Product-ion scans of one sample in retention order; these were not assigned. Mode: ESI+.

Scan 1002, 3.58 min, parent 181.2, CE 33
133.0; 55
133.9; 100
134.9; 35
136.0; 4
160.9; 3
162.0; 3

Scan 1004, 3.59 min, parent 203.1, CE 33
159.1; 100
160.0; 15
185.2; 14

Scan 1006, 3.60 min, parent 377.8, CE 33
216.1; 6
226.0; 20
227.3; 25
239.2; 8
263.1; 7
264.3; 7
279.3; 8
313.2; 15
314.4; 17
331.5; 11
332.3; 7
333.2; 30
334.3; 11
342.3; 8
343.4; 8
344.5; 25
345.3; 14
346.5; 10
347.4; 11
358.2; 30
359.2; 100
360.2; 37

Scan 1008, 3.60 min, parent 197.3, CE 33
98.0; 9
100.0; 43
135.1; 11
140.0; 8
150.0; 5
151.0; 13
152.0; 5
154.2; 7
155.1; 14
163.1; 61
164.0; 100
165.2; 58
166.2; 21
166.8; 6
168.1; 22
169.1; 6
170.2; 5
178.0; 12
179.0; 39
180.5; 26
181.1; 30
182.2; 10

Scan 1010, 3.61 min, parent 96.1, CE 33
94.9; 100
95.9; 64

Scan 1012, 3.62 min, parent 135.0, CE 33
89.0; 3
135.1; 100

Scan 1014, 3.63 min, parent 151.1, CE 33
122.0; 12
123.0; 100
123.9; 10
133.0; 2
151.0; 36

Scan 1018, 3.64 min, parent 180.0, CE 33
132.0; 12
133.0; 88
134.0; 100
135.0; 19
151.0; 4
161.0; 4
162.0; 6
163.1; 12
180.0; 2

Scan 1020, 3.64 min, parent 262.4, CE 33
200.1; 100
201.2; 13
244.3; 12

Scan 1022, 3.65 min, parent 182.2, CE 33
133.0; 49
134.0; 100
135.0; 42
135.9; 6
162.0; 4

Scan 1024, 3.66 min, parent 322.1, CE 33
305.2; 100

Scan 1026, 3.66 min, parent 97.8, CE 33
57.0; 1
68.9; 3
69.9; 1
79.0; 1
97.8; 100

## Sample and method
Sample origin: Nicotiana tabacum
Run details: method: LC-MS positive ion mode, Thermo LTQ; material: leaf; strain: White Burley
Dataset: M-CMV infected Nicotiana tabacum
Accession: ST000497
